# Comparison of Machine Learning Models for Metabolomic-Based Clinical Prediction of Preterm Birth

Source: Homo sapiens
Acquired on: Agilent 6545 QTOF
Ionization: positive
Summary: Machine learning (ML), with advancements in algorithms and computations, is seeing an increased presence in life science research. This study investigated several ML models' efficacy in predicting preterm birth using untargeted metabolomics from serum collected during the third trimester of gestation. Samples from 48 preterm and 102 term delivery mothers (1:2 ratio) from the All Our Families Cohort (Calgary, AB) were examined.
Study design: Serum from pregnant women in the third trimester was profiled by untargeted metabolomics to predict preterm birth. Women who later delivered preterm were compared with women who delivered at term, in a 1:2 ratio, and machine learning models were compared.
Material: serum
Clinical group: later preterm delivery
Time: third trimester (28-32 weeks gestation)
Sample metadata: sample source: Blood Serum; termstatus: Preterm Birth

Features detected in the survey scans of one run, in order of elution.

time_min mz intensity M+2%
3.91 242.175 3.4e3 -
3.91 196.096 7.5e2 -
3.91 626.350 6.9e2 -
3.91 309.180 5.5e2 -
3.92 233.126 2.4e3 -
3.92 330.178 1.5e3 -
3.92 199.058 5.4e2 -
3.92 208.094 1.6e3 -
3.92 179.128 1.2e3 -
3.92 258.206 7.2e2 -
3.93 252.084 7.1e2 -
3.93 240.158 5.3e2 -
3.93 171.113 4.0e3 -
3.93 144.102 2.3e3 -
3.93 289.125 2.0e3 -
3.93 147.042 1.3e3 -
3.93 125.107 1.1e3 -
3.93 338.193 9.1e2 -
3.93 125.541 5.4e2 -
3.94 214.007 1.6e3 -
3.94 245.127 9.5e2 -
3.94 88.039 7.1e2 -
3.94 521.295 7.0e2 -
3.94 667.377 6.5e2 -
3.94 194.118 1.6e3 -
3.94 247.078 1.1e3 -
3.94 650.312 1.1e3 -
3.94 274.164 1.1e3 -
3.94 128.070 5.2e2 -
3.95 417.170 1.3e3 -
3.95 265.154 9.7e2 -
3.95 448.289 7.9e2 -
3.95 110.026 5.8e2 -
3.95 191.064 5.6e2 -
3.95 148.562 5.2e2 -
3.95 123.080 3.7e3 -
3.95 411.153 2.4e3 -
3.95 101.021 2.0e3 -
3.95 176.068 1.1e3 -
3.95 206.012 9.3e2 -
3.96 105.033 1.6e3 -
3.96 121.534 1.3e3 -
3.96 255.170 1.3e3 -
3.96 501.227 7.8e2 -
3.96 303.132 6.1e2 -
3.96 256.116 5.6e2 -
3.96 126.530 5.1e2 -
3.97 569.240 2.0e3 -
3.97 170.081 1.4e3 -
3.97 95.049 9.5e2 -
3.97 320.125 7.0e2 -
3.97 428.142 5.3e2 -
3.97 263.074 3.3e3 -
3.97 192.063 3.3e3 -
3.97 345.177 1.2e3 -
3.98 202.047 1.2e3 -
3.98 203.029 9.2e2 -
3.98 229.141 6.5e2 -
3.98 409.203 5.1e2 -
3.98 291.168 4.1e3 -
3.98 124.076 1.2e3 -
3.98 284.160 7.6e2 -
3.98 488.147 7.6e2 -
3.99 515.283 4.2e3 -
3.99 589.319 2.6e3 -
3.99 654.346 1.5e3 -
3.99 499.251 1.3e3 -
3.99 764.429 1.1e3 -
4.00 175.034 4.2e3 -
4.00 183.101 1.9e3 -
4.00 189.014 1.2e3 -
4.00 271.115 9.2e2 -
4.00 686.371 5.6e2 -
4.00 559.309 1.9e3 -
4.00 388.220 1.9e3 -
4.00 151.073 1.0e3 -
4.00 158.048 8.7e2 -
4.00 283.114 5.3e2 -
4.01 199.058 8.8e2 -
4.01 601.319 7.2e2 -
4.01 113.096 5.4e2 -
4.02 179.067 2.2e3 -
4.02 557.293 5.2e2 -
4.03 341.180 4.0e3 -
4.03 379.130 2.9e3 -
4.03 190.067 2.2e3 -
4.03 667.377 7.5e2 -
4.03 290.159 5.2e2 -
4.03 265.104 5.1e2 -
4.03 700.387 2.8e3 -
4.03 253.104 2.1e3 -
4.03 386.204 1.6e3 -
4.03 390.248 1.6e3 -
4.03 728.382 1.3e3 -
4.03 192.100 7.3e2 -
4.03 301.151 5.8e2 -
4.04 287.145 6.5e2 -
4.04 183.063 5.3e2 -
4.04 307.162 5.1e2 -
4.05 180.100 1.2e3 -
4.05 612.335 6.4e2 -
4.05 251.088 1.3e3 -
4.05 196.058 1.3e3 -
4.05 61.508 5.9e2 -
4.06 244.154 1.4e3 -
4.06 190.084 8.7e2 -
4.06 213.073 2.9e3 -
4.06 594.324 1.7e3 -
4.06 536.270 1.1e3 -
4.06 463.290 7.8e2 -
4.06 174.112 7.5e2 -
4.07 189.050 8.4e2 -
4.07 97.065 8.2e2 -
4.08 260.185 6.9e2 -
4.08 433.203 6.7e2 -
4.09 185.079 4.1e3 -
4.09 100.076 1.9e3 -
4.09 524.283 1.9e3 -
4.09 211.058 1.6e3 -
4.09 115.040 1.0e3 -
4.09 165.048 7.3e2 -
4.09 95.086 5.7e2 -
4.09 155.107 5.6e2 -
4.09 243.120 3.5e3 -
4.09 366.238 3.2e3 -
4.09 225.073 1.5e3 -
4.09 197.115 1.2e3 -
4.09 197.057 1.0e3 -
4.09 303.140 6.6e2 -
4.09 132.102 5.5e2 -
4.10 399.123 3.5e3 -
4.10 616.369 1.1e3 -
4.10 393.108 7.6e2 -
4.10 398.204 6.4e2 -
4.10 112.515 5.9e2 -
4.10 355.159 5.6e2 -
4.10 640.360 2.1e3 -
4.10 275.080 1.8e3 -
4.10 255.120 1.3e3 -
4.10 219.099 1.0e3 -
4.10 421.104 1.0e3 -
4.10 167.031 6.8e2 -
4.10 191.127 6.8e2 -
4.10 361.182 5.4e2 -
4.11 189.014 1.5e3 -
4.11 127.039 1.3e3 -
4.11 608.310 1.1e3 -
4.11 635.248 2.1e3 -
4.11 259.115 2.0e3 -
4.11 113.023 1.0e3 -
4.11 237.073 5.2e2 -
4.12 344.194 2.9e3 -
4.12 317.206 2.1e3 -
4.12 289.125 1.4e3 -
4.12 441.246 1.4e3 -
4.12 227.125 1.1e3 -
4.12 289.152 1.0e3 -
4.12 161.560 6.6e2 -
4.13 255.084 1.2e3 -
4.13 260.166 7.3e2 -
4.13 243.138 6.9e2 -
4.13 632.363 5.3e2 -
4.14 127.055 1.2e3 -
4.14 193.084 2.5e3 -
4.14 202.084 1.4e3 -
4.15 186.068 2.0e3 46
4.15 461.196 3.7e3 -
4.15 163.073 7.4e2 -
4.15 472.169 7.0e2 -
4.16 455.179 1.9e3 -
4.16 241.104 1.8e3 -
4.16 478.186 7.7e2 -
4.16 415.190 5.7e2 -
4.16 201.110 8.2e2 -
4.17 263.138 1.5e3 -
4.17 183.033 8.5e2 -
4.17 172.549 7.0e2 -
4.17 202.596 5.5e2 -
4.17 221.128 1.7e3 -
4.17 112.533 1.5e3 -
4.17 189.050 1.4e3 -
4.17 127.074 1.3e3 -
4.17 99.080 6.2e2 -
4.18 200.164 1.1e3 -
4.18 753.449 9.3e2 -
4.18 627.245 8.4e2 -
4.18 152.036 7.4e2 -
4.18 173.080 5.1e2 -
4.19 333.146 3.4e3 -
4.19 253.154 2.1e3 -
4.19 202.047 1.6e3 -
4.19 257.099 1.0e3 -
4.19 195.063 6.8e2 -
4.19 165.052 1.4e3 -
4.19 509.272 7.6e2 -
4.19 114.128 6.6e2 -
4.19 472.241 5.4e2 -
4.19 561.249 5.4e2 -
4.20 180.065 3.6e3 -
4.20 626.351 2.9e3 -
